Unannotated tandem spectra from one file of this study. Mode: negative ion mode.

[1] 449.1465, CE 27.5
191.0559 100
59.0127 86
389.2192 52
275.0933 36
71.0127 29
187.0762 28
101.0235 22
89.0234 21
231.1028 20
161.0451 17
85.0285 17
93.0336 16
113.0236 14
257.0824 13

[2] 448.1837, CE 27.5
61.9872 100
59.0127 44
275.0931 6
71.0128 5
402.1489 5
89.0235 4
101.0234 4
191.0556 3
161.0453 2
187.0764 2
85.0285 2
401.1470 2
113.0235 2
73.0283 2

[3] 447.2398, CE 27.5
115.0392 100
447.2405 69
152.9953 54
71.0491 31
78.9579 27
99.0442 21
403.2499 8
59.0126 6
303.1970 5
111.0079 4
96.9687 4
69.0334 4
83.0491 3
71.0127 3

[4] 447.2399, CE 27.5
99.0442 100
447.2401 86
303.1974 33
121.0652 27
161.0240 25
97.0285 21
403.2502 9
135.0448 7
291.1967 6
133.0285 5
59.0126 5
69.0336 5
123.0808 5
285.1842 5

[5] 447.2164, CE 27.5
152.9953 100
78.9579 50
99.0442 10
96.9686 7
115.0393 5
171.0060 5
403.2502 4
59.0126 3
303.1978 2
61.9871 2
71.0491 2
153.9986 2
150.9796 1
321.2075 1

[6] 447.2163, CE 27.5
152.9952 100
78.9579 53
113.0236 39
447.2151 14
96.9686 6
69.0334 5
171.0060 5
59.0126 2
99.0442 2
150.9794 2
153.9986 2
114.0269 1
71.0126 1
85.0284 1

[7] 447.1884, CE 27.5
447.1879 100
281.0884 70
111.0443 49
113.0236 37
59.0127 30
85.0285 30
263.0781 29
183.1023 23
71.0127 23
191.0561 14
116.9277 14
121.1015 13
96.9687 12
78.9581 11

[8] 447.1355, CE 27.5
447.1352 100
78.9580 40
149.0004 19
59.0127 4
96.9687 3
152.9955 3
179.0112 3
431.1040 2
158.9248 1
205.1598 1
62.9628 1
283.0255 1
417.1266 1
99.0442 1

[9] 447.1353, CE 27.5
447.1353 100
78.9580 41
149.0004 19
59.0127 11
152.9953 4
99.0442 4
179.0110 3
96.9686 2
431.1046 2
205.1597 2
158.9250 1
62.9630 1
71.0127 1
387.2036 1

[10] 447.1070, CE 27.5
163.0759 100
148.0524 85
59.0127 39
71.0127 14
101.0235 11
315.1818 8
73.0285 6
85.0284 5
89.0233 5
113.0237 5
161.0443 5
191.0558 5
164.0787 5
149.0556 4

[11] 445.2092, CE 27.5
445.2090 100
71.0127 75
101.0235 52
313.1665 45
137.0238 40
59.0127 38
85.0285 30
73.0284 28
89.0234 27
113.0236 26
161.0452 26
93.0336 19
99.0079 15
83.0128 9

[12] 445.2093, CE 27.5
59.0127 100
89.0234 28
179.0558 19
71.0128 17
119.0342 11
101.0235 9
113.0236 6
161.0453 4
143.0346 3
83.0493 3
85.0285 2
131.0347 2
191.0561 2
61.9873 1

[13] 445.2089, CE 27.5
59.0126 100
89.0234 26
179.0557 24
71.0127 18
119.0342 11
101.0235 8
113.0236 8
161.0451 4
143.0344 4
85.0284 3
83.0490 2
131.0343 2
72.9921 1
87.0078 1

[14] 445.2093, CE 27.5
445.2090 100
71.0127 85
101.0235 75
59.0127 64
89.0234 63
313.1666 50
149.0450 42
73.0284 37
85.0285 32
113.0236 29
99.0079 25
161.0450 20
131.0343 14
83.0128 12

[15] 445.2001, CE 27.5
59.0127 100
355.1691 18
385.1802 11
149.0004 6
205.1600 5
78.9580 4
121.0285 3
356.1741 2
69.9713 2
60.0159 2
71.0127 2
89.0237 2
61.9872 1
96.9593 1

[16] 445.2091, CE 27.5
445.2088 100
71.0127 80
101.0235 65
59.0127 58
89.0234 55
313.1664 49
73.0284 34
149.0450 34
85.0284 31
113.0236 27
99.0078 22
161.0451 21
131.0343 12
83.0128 11

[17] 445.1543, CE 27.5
96.9591 100
78.9580 4
59.0126 4
79.9562 2

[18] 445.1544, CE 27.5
96.9592 100
78.9580 3
59.0127 3
79.9563 2

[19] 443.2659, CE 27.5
59.0126 100
71.0127 10
101.0235 6
73.0284 4
113.0237 4
89.0233 4
85.0285 4
70.0346 3
83.0129 2
60.0160 2
61.9872 2
401.2555 2
161.0451 1
179.0556 1

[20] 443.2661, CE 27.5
59.0126 100
309.2077 4
291.1966 2
60.0160 1

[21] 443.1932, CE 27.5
443.1934 100
59.0127 35
71.0127 27
101.0235 20
89.0235 14
85.0284 12
113.0235 10
191.0560 7
119.0341 5
73.0284 5
72.9920 4
93.0336 4
75.0077 3
78.9581 3

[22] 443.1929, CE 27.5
443.1928 100
59.0126 34
71.0127 28
101.0234 23
75.0076 21
89.0234 17
113.0234 12
85.0284 11
119.0340 8
191.0557 8
73.0282 4
83.0127 4
87.0078 3
88.9869 3

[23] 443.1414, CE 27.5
323.0988 100
59.0126 62
87.0077 51
101.0234 48
71.0127 21
383.1199 20
89.0234 12
143.0344 10
73.0284 10
113.0235 8
85.0284 7
324.1013 6
341.1088 5
119.0341 4

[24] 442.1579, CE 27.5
61.9872 100
59.0127 46
57.0334 19
99.0442 16
137.0237 16
267.0729 11
93.0336 11
379.1621 10
71.0127 10
101.0236 9
85.0285 8
191.0557 7
113.0236 7
401.1464 6

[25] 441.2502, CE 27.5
59.0127 100
71.0127 12
399.2395 9
101.0235 8
161.0452 7
85.0284 7
113.0236 5
73.0284 5
83.0128 2
191.0560 2
99.0077 2
89.0234 2
237.1135 1
60.0160 1

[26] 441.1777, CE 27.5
441.1778 100
59.0127 83
71.0127 54
89.0234 49
101.0235 38
330.1328 29
119.0342 23
113.0237 21
331.1404 18
85.0285 14
139.0758 14
109.0288 11
133.0653 11
161.0453 10

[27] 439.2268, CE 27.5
59.0126 100
101.0602 66
230.0788 38
281.6921 27
105.0368 27
61.9871 26
203.7967 24

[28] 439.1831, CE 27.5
89.0234 100
59.0127 88
379.1617 85
71.0127 61
101.0235 40
149.0451 39
191.0558 36
113.0235 22
119.0340 21
247.1189 19
131.0344 14
179.0558 14
85.0286 12
380.1661 10

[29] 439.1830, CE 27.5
379.1617 100
59.0127 77
89.0234 69
71.0127 53
149.0449 32
101.0235 31
191.0561 19
99.0078 18
73.0284 14
113.0235 14
380.1653 12
131.0343 11
85.0284 11
119.0343 10

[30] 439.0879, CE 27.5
96.9686 100
78.9579 41
96.9594 27
439.0862 3
70.0442 1

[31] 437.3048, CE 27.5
59.0126 100
255.1615 96
269.2397 84
152.9945 73
437.3078 63
212.8929 55
50.9948 51
234.1199 49
54.0053 43

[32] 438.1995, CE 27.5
61.9872 100
133.0653 42
57.0334 14
59.0127 13
99.0442 11
125.0237 5
101.0235 4
71.0128 2
247.0437 2
161.0451 2
120.9956 1
119.0493 1
191.0557 1
113.0237 1

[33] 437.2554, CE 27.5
59.0126 100
60.0161 1
161.0240 1

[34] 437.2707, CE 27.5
117.0338 100
437.2704 48
319.2285 25
118.0371 4
69.0334 4
320.2317 3
301.2187 1

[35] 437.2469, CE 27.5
255.2332 100
78.9580 32
152.9950 26
256.2362 11
117.0336 10
269.2486 9
181.0268 8
125.0001 5
153.9992 5
59.0126 4
154.9992 4
72.9327 3
162.0343 3
55.9049 3

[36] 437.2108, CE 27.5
59.0127 100
70.0977 96
75.0926 22
110.1204 21
72.9919 20
161.0238 18

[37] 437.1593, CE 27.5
59.0126 100
175.0397 34
160.0160 23
71.0127 12
193.0503 10
177.0188 10
315.1818 8
134.0368 8
101.0235 7
85.0284 6
132.0209 5
161.0450 5
87.0078 5
113.0234 4

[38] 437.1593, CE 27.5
59.0126 100
71.0127 15
87.0078 13
101.0234 9
61.9872 8
85.0285 7
315.1809 7
73.0284 6
145.0292 6
113.0234 5
78.9580 5
161.0454 4
89.0235 4
175.0394 4

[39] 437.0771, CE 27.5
237.0770 100
167.0345 33
357.1198 19
437.0762 17
125.0237 15
95.0493 12
165.0917 11
195.0660 10
267.0880 10
238.0803 8
81.0335 8
151.0760 7
123.0445 7
111.0443 5

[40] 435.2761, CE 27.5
435.2759 100
72.9920 30
101.0599 23
83.0492 13
75.0076 11
121.0650 9
59.0127 6
99.0442 5
152.9953 3
289.2177 3
78.9581 3
154.9996 2
335.2226 2
357.2808 2

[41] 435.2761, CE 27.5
435.2759 100
72.9920 30
101.0599 23
83.0492 13
75.0076 11
121.0650 9
59.0127 6
99.0442 5
152.9953 3
289.2177 3
78.9581 3
154.9996 2
335.2226 2
357.2808 2

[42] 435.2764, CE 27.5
435.2760 100
72.9920 31
75.0076 12
59.0126 8
99.0443 8
101.0599 6
335.2242 6
78.9578 2
152.9950 2
319.2295 2
87.0075 1
135.0445 1
60.0159 1
99.0502 1

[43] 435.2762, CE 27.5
99.0442 100
353.2340 78
335.2234 41
435.2760 41
87.0441 12
354.2373 10
291.2335 9
309.2444 7
59.0126 7
57.0334 6
81.0334 6
336.2278 5
273.2226 4
265.2174 3

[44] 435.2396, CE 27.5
59.0127 100
101.0599 10
99.0442 6
61.9873 3
375.2170 3
96.9592 3
257.0573 2
60.0159 2
298.7101 2
85.1164 2

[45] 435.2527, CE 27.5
152.9953 100
78.9579 48
435.2524 10
96.9687 6
171.0060 4
267.2337 2
153.9987 2
150.9797 1
281.2487 1

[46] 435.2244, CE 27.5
89.0234 100
59.0126 78
71.0127 65
149.0450 61
101.0235 41
99.0078 32
435.2241 26
131.0343 18
73.0284 18
191.0558 17
113.0236 14
119.0343 11
85.0284 8
125.0237 6

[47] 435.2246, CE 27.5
59.0127 100
333.1926 2
60.0160 1

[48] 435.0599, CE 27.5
96.9591 100
191.0558 26
337.0930 6
59.0126 4
93.0336 2
79.9563 2
85.0284 2
192.0596 1
173.0451 1
71.0127 1
119.0496 1

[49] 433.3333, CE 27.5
433.3329 100
59.0126 34
152.9952 21
78.9580 10
99.0442 5
329.2846 4
415.3218 4
389.3431 3
96.9684 2
57.0333 1
85.0284 1
331.1754 1
371.3346 1
101.0233 1

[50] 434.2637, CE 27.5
99.0442 100
434.2636 89
100.0475 27
356.2689 13
154.9996 11
59.0126 10
152.9951 9
78.9579 9
400.2576 9
121.0653 8
57.0333 4
318.2164 4
80.9622 4
149.0966 4

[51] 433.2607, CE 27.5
145.0290 100
433.2605 50
59.0127 27
119.0495 23
163.0397 21
99.0442 17
117.0339 13
287.2232 7
146.0325 6
121.0653 5
351.2184 5
70.0338 4
415.2478 3
289.2195 3

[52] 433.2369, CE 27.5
152.9953 100
78.9579 59
59.0126 58
433.2365 11
96.9687 7
171.0060 3
99.0444 2
153.9986 2
150.9796 1
279.2336 1

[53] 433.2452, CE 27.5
59.0127 100
71.0127 2
191.0561 2
89.0235 2
101.0235 1
60.0160 1
113.0237 1
85.0283 1

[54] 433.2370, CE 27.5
152.9953 100
78.9579 50
433.2353 8
96.9686 6
171.0058 4
59.0127 3
99.0445 2
153.9990 2
150.9799 2
265.2173 2

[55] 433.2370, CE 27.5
152.9953 100
78.9580 53
433.2370 8
96.9687 7
171.0061 5
153.9986 2
265.2180 2
59.0127 1
150.9797 1

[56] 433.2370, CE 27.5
152.9954 100
78.9580 63
433.2369 13
59.0127 12
96.9686 6
171.0063 3
153.9987 2
279.2329 1
150.9799 1

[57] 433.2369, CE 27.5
152.9953 100
78.9579 45
433.2366 9
96.9686 6
171.0060 4
150.9798 2
153.9987 2

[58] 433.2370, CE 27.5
152.9953 100
78.9579 66
433.2369 18
96.9687 5
171.0060 3
150.9796 2
153.9987 2
279.2334 2
59.0127 1

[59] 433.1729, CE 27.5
59.0127 100
433.1691 48
249.0621 12
113.0236 10
71.0127 9
183.1026 9
85.0285 8
191.0562 7
75.0078 6
161.0241 5
99.0081 5
101.0235 4
197.0274 4
89.0235 3

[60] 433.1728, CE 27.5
59.0127 100
433.1718 66
267.0728 62
113.0236 29
249.0620 25
71.0127 22
85.0285 22
75.0077 16
111.0444 10
99.0079 10
183.1025 9
87.0078 8
89.0234 8
95.0129 6

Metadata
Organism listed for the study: Solidago canadensis
MS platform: Q Exactive
Study: Reference metabolome of Solidago canadensis, several tissues, redundant spectra removed
